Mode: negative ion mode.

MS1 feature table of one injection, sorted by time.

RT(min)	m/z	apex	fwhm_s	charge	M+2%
7.86	159.875	7.1e0	5	-	-
7.86	137.006	3.3e1	4	-	-
7.86	563.116	1.9e1	4	-	-
7.86	127.871	1.3e1	7	-	-
7.87	103.920	1.3e1	9	-	-
7.89	555.292	5.1e0	3	-	-
7.90	218.868	9.1e0	3	-	-
7.90	352.861	8.1e0	6	-	-
7.90	172.867	7.1e0	5	-	-
7.90	457.803	3.0e0	4	-	-
7.91	469.249	4.1e0	9	-	-
7.91	145.928	1.0e1	3	-	-
7.92	125.931	1.3e1	7	-	-
7.92	163.860	7.0e0	5	-	-
7.93	178.859	5.1e0	4	-	-
7.93	151.877	4.1e0	4	-	-
7.94	134.986	1.3e1	4	-	-
7.94	114.937	1.2e1	12	-	-
7.94	170.831	8.1e0	4	-	-
7.95	100.933	2.4e1	6	-	-
7.95	183.018	1.6e1	7	-	-
7.95	172.831	8.1e0	7	-	-
7.97	162.983	1.2e1	7	-	-
7.97	564.107	1.6e1	5	-	-
7.98	127.870	2.0e1	3	-	-
7.99	476.099	1.1e1	3	-	-
8.00	137.010	3.9e1	19	-	-
8.00	178.979	1.3e1	3	-	-
8.00	552.065	1.2e1	4	-	-
8.00	134.991	8.1e0	3	-	-
8.00	101.936	7.1e0	6	-	-
8.02	563.100	4.4e1	8	-	-
8.02	102.950	2.9e1	36	-	-
8.02	146.938	1.7e1	2	-	-
8.02	134.897	1.6e1	11	-	-
8.06	565.093	4.1e0	3	-	-
8.07	160.848	1.3e1	5	-	-
8.07	141.868	8.1e0	10	-	-
8.07	118.993	7.1e0	5	-	-
8.08	112.989	9.1e0	6	-	-
8.09	103.923	1.4e1	4	-	-
8.11	101.942	7.1e0	9	-	-
8.11	187.976	4.1e0	9	-	-
8.12	159.871	8.1e0	6	-	-
8.13	127.870	2.0e1	19	-	-
8.13	161.862	7.5e0	4	-	-
8.13	153.875	5.7e0	2	-	-
8.13	174.881	1.3e1	5	-	-
8.13	134.987	1.1e1	6	-	-
8.13	190.936	8.1e0	3	-	-
8.16	533.148	8.1e0	4	-	-
8.19	141.875	6.1e0	5	-	-
8.19	563.108	2.1e1	9	-	-
8.19	178.978	1.5e1	4	-	-
8.20	183.017	1.2e1	9	-	-
8.20	177.852	1.0e1	6	-	-
8.22	162.988	1.3e1	2	-	-
8.22	123.906	7.1e0	4	-	-
8.23	100.930	2.4e1	4	-	-
8.23	125.929	1.6e1	6	-	-
8.23	217.858	1.0e1	4	-	-
8.24	173.874	1.6e1	4	-	-
8.24	134.991	1.1e1	5	-	-
8.24	195.813	8.1e0	7	-	-
8.24	170.837	9.1e0	6	-	-
8.25	134.895	1.1e1	2	-	-
8.26	151.874	6.1e0	3	-	-
8.26	155.873	4.1e0	4	-	-
8.27	137.011	3.6e1	15	-	-
8.28	100.934	2.2e1	6	-	-
8.28	168.840	6.9e0	2	-	-
8.29	170.873	6.1e0	3	-	-
8.30	188.850	5.1e0	8	-	-
8.31	114.934	1.1e1	4	-	-
8.32	145.927	1.4e1	6	-	-
8.32	141.869	1.2e1	8	-	-
8.32	172.831	7.1e0	4	-	-
8.34	163.857	1.2e1	3	-	-
8.34	155.870	7.1e0	4	-	-
8.35	134.982	1.2e1	3	-	-
8.35	511.256	1.0e1	6	-	-
8.35	135.901	1.0e1	5	-	-
8.35	136.895	7.1e0	4	-	-
8.35	125.875	3.3e1	17	-	-
8.35	162.840	1.5e1	7	-	-
8.35	153.864	4.1e0	5	-	-
8.36	117.928	2.1e1	14	-	-
8.36	112.988	8.1e0	6	-	-
8.36	221.880	3.0e0	6	-	-
8.37	127.873	2.1e1	6	-	-
8.37	118.993	8.9e0	5	-	-
8.37	178.841	6.1e0	2	-	-
8.37	118.925	4.6e0	4	-	-
8.38	123.901	6.6e0	4	-	-
8.39	145.932	1.5e1	6	-	-
8.39	128.931	6.1e0	3	-	-
8.39	127.912	5.4e0	4	-	-
8.40	100.933	2.7e1	6	-	-
8.40	146.936	1.5e1	3	-	-
8.40	188.846	3.0e0	5	-	-
8.41	103.920	1.7e1	9	-	-
8.41	171.930	3.0e0	3	-	-
8.41	174.876	1.4e1	4	-	-
8.41	114.934	8.4e0	4	-	-
8.42	162.840	1.2e1	6	-	-
8.43	141.870	9.1e0	4	-	-
8.44	160.848	1.7e1	5	-	-
8.44	134.987	1.2e1	7	-	-
8.44	135.905	9.0e0	5	-	-
8.44	129.871	4.1e0	4	-	-
8.45	118.991	5.1e0	3	-	-
8.46	195.812	7.1e0	8	-	-
8.48	143.987	8.1e0	7	-	-
8.48	118.898	3.1e0	4	-	-
8.49	183.018	1.2e1	6	-	-
8.49	123.905	7.1e0	5	-	-
8.49	151.884	7.1e0	4	-	-
8.50	159.872	1.1e1	7	-	-
8.52	115.925	3.0e1	5	-	-
8.52	265.831	4.1e0	3	-	-
8.52	173.867	1.5e1	6	-	-
8.52	114.936	1.2e1	5	-	-
8.53	125.878	2.6e1	5	-	-
8.53	160.844	1.4e1	16	-	-
8.53	141.870	9.8e0	4	-	-
8.54	144.922	1.6e1	6	-	-
8.55	127.869	2.1e1	20	-	-
8.55	110.941	2.0e0	5	-	-
8.56	162.840	1.5e1	3	-	-
8.57	117.929	2.1e1	3	-	-
8.57	352.855	6.1e0	5	-	-
8.57	209.155	4.6e0	4	-	-
8.57	125.930	1.4e1	10	-	-
8.57	101.920	3.7e0	5	-	-
8.57	646.650	2.0e0	7	-	-
8.58	103.924	1.2e1	8	-	-
8.58	184.862	6.1e0	6	-	-
8.59	125.874	3.1e1	5	-	-
8.59	146.938	1.9e1	16	-	-
8.60	162.985	1.4e1	6	-	-
8.61	151.878	7.3e0	4	-	-
8.61	118.991	6.1e0	6	-	-
8.62	160.842	1.3e1	9	-	-
8.62	172.870	7.1e0	3	-	-
8.63	118.930	8.1e0	4	-	-
8.63	169.876	3.0e0	4	-	-
8.64	218.868	1.2e1	4	-	-
8.64	223.846	4.1e0	3	-	-
8.65	456.758	3.0e0	3	-	-
8.67	100.932	2.3e1	17	-	-
8.67	128.929	3.0e0	4	-	-
8.68	178.971	6.1e0	5	-	-
8.68	137.009	3.6e1	24	-	-
8.68	200.851	5.1e0	7	-	-
8.69	125.872	2.7e1	5	-	-
8.69	112.988	6.1e0	4	-	-
8.69	162.895	3.3e0	3	-	-
8.70	103.921	1.3e1	3	-	-
8.70	135.900	1.1e1	3	-	-
8.70	101.920	5.1e0	3	-	-
8.70	124.894	4.1e0	4	-	-
8.71	134.897	2.1e1	3	-	-
8.71	170.839	1.2e1	5	-	-
8.71	143.987	4.1e0	7	-	-
8.73	168.841	7.1e0	3	-	-
8.74	118.936	7.4e0	5	-	-
8.74	161.865	1.4e1	5	-	-
8.74	134.987	1.1e1	10	-	-
8.74	559.318	7.1e0	6	-	-
8.74	339.206	4.1e0	4	-	-
8.75	174.878	1.3e1	5	-	-
8.75	178.979	1.0e1	4	-	-
8.75	126.880	3.0e0	2	-	-
8.75	379.807	3.0e0	4	-	-
8.76	145.934	1.2e1	7	-	-
8.76	577.109	6.1e0	9	-	-
8.78	134.989	1.4e1	3	-	-
8.79	173.870	1.0e1	6	-	-
8.79	168.845	9.1e0	6	-	-
8.79	117.928	2.2e1	11	-	-
8.79	127.874	2.1e1	7	-	-
8.79	118.931	7.6e0	5	-	-
8.79	112.980	7.3e0	5	-	-
8.79	187.853	7.1e0	3	-	-
8.80	144.920	1.4e1	6	-	-
8.82	162.987	8.1e0	4	-	-
8.82	287.784	5.1e0	5	-	-
8.83	103.919	1.6e1	3	-	-
8.83	118.993	9.1e0	5	-	-
8.83	189.861	4.3e0	4	-	-
8.84	447.135	1.3e1	4	-	-
8.84	143.988	4.9e0	3	-	-
8.84	110.945	2.0e0	3	-	-
8.85	102.951	2.8e1	9	-	-
8.85	205.848	9.6e0	5	-	-
8.85	143.866	6.9e0	5	-	-
8.86	144.928	1.4e1	4	-	-
8.86	199.857	7.1e0	4	-	-
8.86	132.906	3.0e0	4	-	-
8.87	174.870	1.5e1	4	-	-
8.87	103.922	9.1e0	5	-	-
8.87	143.994	5.1e0	4	-	-
8.88	219.854	4.1e0	5	-	-
8.89	178.977	8.7e0	6	-	-
8.90	157.867	5.1e0	4	-	-
8.91	145.932	1.7e1	3	-	-
8.91	183.016	1.6e1	3	-	-
8.91	173.872	1.5e1	6	-	-
8.92	141.865	9.1e0	7	-	-
8.92	118.932	7.1e0	3	-	-
8.93	206.975	2.1e1	6	-	-
8.93	125.928	1.5e1	12	-	-
8.93	405.266	7.1e0	5	-	-
8.94	647.012	2.0e1	6	-	-
8.95	183.019	1.2e1	5	-	-
8.95	134.989	1.0e1	6	-	-
8.96	146.941	1.8e1	8	-	-
8.96	134.891	1.5e1	4	-	-
8.96	103.920	1.0e1	9	-	-
8.96	630.029	7.1e0	5	-	-
8.96	557.018	1.0e1	4	-	-
8.96	824.237	5.0e0	4	-	-
8.97	100.933	2.6e1	12	-	-
8.97	512.029	2.0e1	5	1	-
8.98	532.090	1.3e1	5	-	-
8.99	187.976	6.6e0	4	-	-
9.00	157.868	4.1e0	4	-	-
9.01	501.132	1.2e1	4	-	-
9.01	151.878	4.1e0	3	-	-
9.01	114.930	1.0e1	5	-	-
9.02	118.988	6.1e0	5	-	-
9.03	145.929	1.3e1	5	-	-
9.03	556.022	1.3e1	5	-	-
9.03	170.840	8.2e0	4	-	-
9.03	648.032	6.1e0	3	-	-
9.04	134.897	1.8e1	8	-	-
9.05	160.848	1.3e1	4	-	-
9.06	207.836	1.3e1	7	-	-
9.06	162.983	1.1e1	10	-	-
9.06	118.933	9.4e0	5	-	-
9.07	127.870	1.9e1	19	-	-
9.07	174.879	1.0e1	3	-	-
9.07	135.899	7.2e0	5	-	-
9.07	101.929	7.1e0	5	-	-
9.07	122.895	5.1e0	4	-	-
9.08	144.924	2.1e1	5	-	-
9.08	647.009	1.5e1	6	-	-
9.09	100.931	2.1e1	7	-	-
9.09	110.944	4.3e0	6	-	-
9.10	221.157	1.6e1	6	-	-
9.10	293.177	1.5e1	3	-	-
9.11	102.948	2.5e1	17	-	-
9.12	103.923	1.3e1	20	-	-
9.12	136.896	1.0e1	6	-	-
9.13	197.814	1.4e1	2	-	-
9.13	218.862	1.1e1	4	-	-
9.14	190.937	6.1e0	4	-	-
9.14	676.013	5.1e0	3	-	-
9.15	145.933	1.2e1	4	-	-
9.15	170.835	8.6e0	7	-	-
9.16	119.914	4.1e0	4	-	-
9.17	531.100	2.7e1	5	-	-
9.17	173.869	1.4e1	5	-	-
9.17	134.988	1.3e1	5	-	-
9.17	168.840	9.5e0	4	-	-
9.17	163.868	8.6e0	9	-	-
9.18	117.926	2.3e1	6	-	-
9.18	127.873	1.8e1	4	-	-
9.18	511.090	1.7e1	8	-	-
9.18	145.930	1.4e1	9	-	-
9.18	183.010	1.0e1	5	-	-
9.18	125.875	3.7e1	44	-	-
9.18	160.852	1.5e1	4	-	-
9.18	501.135	1.3e1	6	-	-
9.19	339.211	6.1e0	6	-	-
9.19	119.907	3.0e0	5	-	-
9.20	174.871	1.3e1	4	-	-
9.20	118.994	9.1e0	5	-	-
9.20	178.978	8.8e0	4	-	-
9.21	293.174	1.2e1	3	-	-
9.21	136.901	8.9e0	5	-	-
9.21	199.846	7.5e0	4	-	-
9.22	135.900	1.1e1	4	-	-
9.23	117.930	2.0e1	8	-	-
9.23	134.992	9.5e0	5	-	-
9.24	134.898	1.5e1	5	-	-
9.24	143.861	8.1e0	3	-	-
9.24	172.869	6.1e0	4	-	-
9.25	125.927	1.7e1	5	-	-
9.25	199.855	9.1e0	4	-	-
9.27	647.026	1.3e1	8	-	-
9.27	114.939	1.2e1	3	-	-
9.27	153.872	6.1e0	5	-	-
9.27	101.937	6.1e0	4	-	-
9.28	127.870	1.9e1	7	-	-
9.28	174.836	5.1e0	4	-	-
9.28	293.170	1.1e1	6	-	-
9.29	170.835	1.2e1	6	-	-
9.29	183.012	1.2e1	3	-	-
9.31	134.892	1.9e1	5	-	-
9.31	188.858	6.1e0	5	-	-
9.32	143.866	5.1e0	5	-	-
9.32	630.017	4.1e0	4	-	-
9.34	114.936	1.3e1	4	-	-
9.34	648.002	3.0e0	5	-	-
9.34	144.925	1.4e1	10	-	-
9.35	115.920	4.3e1	5	-	-
9.35	197.817	9.1e0	7	-	-
9.35	134.990	7.1e0	6	-	-
9.36	528.095	1.6e1	4	-	-
9.36	510.038	1.1e1	3	-	-
9.38	183.014	1.1e1	6	-	-
9.38	144.919	1.0e1	6	-	-
9.38	520.061	9.1e0	3	-	-
9.38	153.873	6.1e0	4	-	-
9.41	114.941	1.5e1	6	-	-
9.41	188.853	5.1e0	3	-	-
9.42	217.859	1.1e1	4	-	-
9.42	221.157	7.3e0	6	-	-
9.42	162.893	4.1e0	4	-	-
9.43	368.982	4.1e1	4	-	-
9.43	117.928	1.9e1	11	-	-
9.43	118.992	6.6e0	4	-	-
9.44	134.889	1.7e1	4	-	-
9.45	197.809	1.3e1	6	-	-
9.45	143.870	8.1e0	7	-	-
9.45	173.871	1.8e1	4	-	-
9.45	170.840	1.4e1	4	-	-
9.45	112.986	6.1e0	4	-	-
9.46	368.977	3.6e1	6	1	-
9.46	178.973	9.1e0	6	-	-
9.47	199.809	9.1e0	5	-	-
9.47	195.913	4.1e0	5	-	-
9.48	206.836	5.1e0	3	-	-
9.49	206.973	1.6e1	4	-	-
9.50	160.847	2.1e1	5	-	-
9.50	162.839	1.8e1	5	-	-
9.50	141.874	7.1e0	3	-	-
9.50	198.871	4.1e0	2	-	-
9.50	163.906	4.1e0	5	-	-
9.50	138.018	2.0e0	4	-	-
9.51	134.987	9.5e0	7	-	-
9.52	197.860	5.1e0	3	-	-
9.53	100.934	2.2e1	7	-	-
9.53	145.931	1.5e1	6	-	-
9.53	153.874	6.1e0	6	-	-
9.53	178.864	4.1e0	5	-	-
9.54	162.982	1.7e1	8	-	-
9.55	127.929	3.0e0	4	-	-
9.56	102.949	2.8e1	22	-	-
9.56	114.932	1.1e1	6	-	-
9.56	101.939	8.5e0	8	-	-
9.56	155.859	3.0e0	4	-	-
9.57	127.871	2.8e1	10	-	-
9.57	200.861	4.1e0	5	-	-
9.58	197.806	1.6e1	6	-	-
9.58	146.934	1.4e1	5	-	-
9.58	217.854	1.2e1	5	-	-
9.58	195.809	1.0e1	4	-	-
9.59	117.929	2.7e1	25	-	-
9.59	160.841	2.0e1	8	-	-
9.59	172.834	5.6e0	4	-	-
9.59	165.896	4.1e0	8	-	-
9.60	137.009	4.1e1	15	-	-
9.60	206.971	2.1e1	3	-	-
9.60	144.923	1.3e1	7	-	-
9.60	141.865	1.0e1	4	-	-
9.60	176.850	8.1e0	5	-	-
9.60	164.837	5.1e0	5	-	-
9.61	173.874	1.2e1	10	-	-
9.61	164.843	8.1e0	9	-	-
9.62	150.919	4.1e0	5	-	-
9.62	118.007	2.0e0	5	-	-
9.63	134.867	6.1e0	3	-	-
9.63	175.868	5.1e0	4	-	-
9.63	162.934	5.1e0	3	-	-
9.64	199.811	1.1e1	3	-	-
9.64	207.836	1.1e1	5	-	-
9.65	183.014	1.1e1	5	-	-
9.65	143.864	9.2e0	4	-	-
9.65	187.857	8.6e0	6	-	-
9.65	378.791	4.3e0	6	-	-
9.66	159.872	1.3e1	4	-	-
9.66	123.904	1.0e1	8	-	-
9.67	162.979	1.1e1	4	-	-
9.67	168.841	9.9e0	5	-	-
9.67	122.892	7.1e0	4	-	-
9.67	129.868	5.1e0	5	-	-
9.67	118.926	1.1e1	6	-	-
9.68	146.938	1.4e1	6	-	-
9.69	134.894	2.5e1	4	-	-
9.69	172.860	9.1e0	4	-	-
9.70	141.869	1.0e1	4	-	-
9.70	172.824	6.8e0	5	-	-
9.71	173.869	1.3e1	4	-	-
9.71	187.975	8.9e0	4	-	-
9.71	168.984	7.1e0	7	-	-
9.71	122.896	6.9e0	4	-	-
9.71	153.876	6.1e0	7	-	-
9.72	117.929	2.7e1	25	-	-
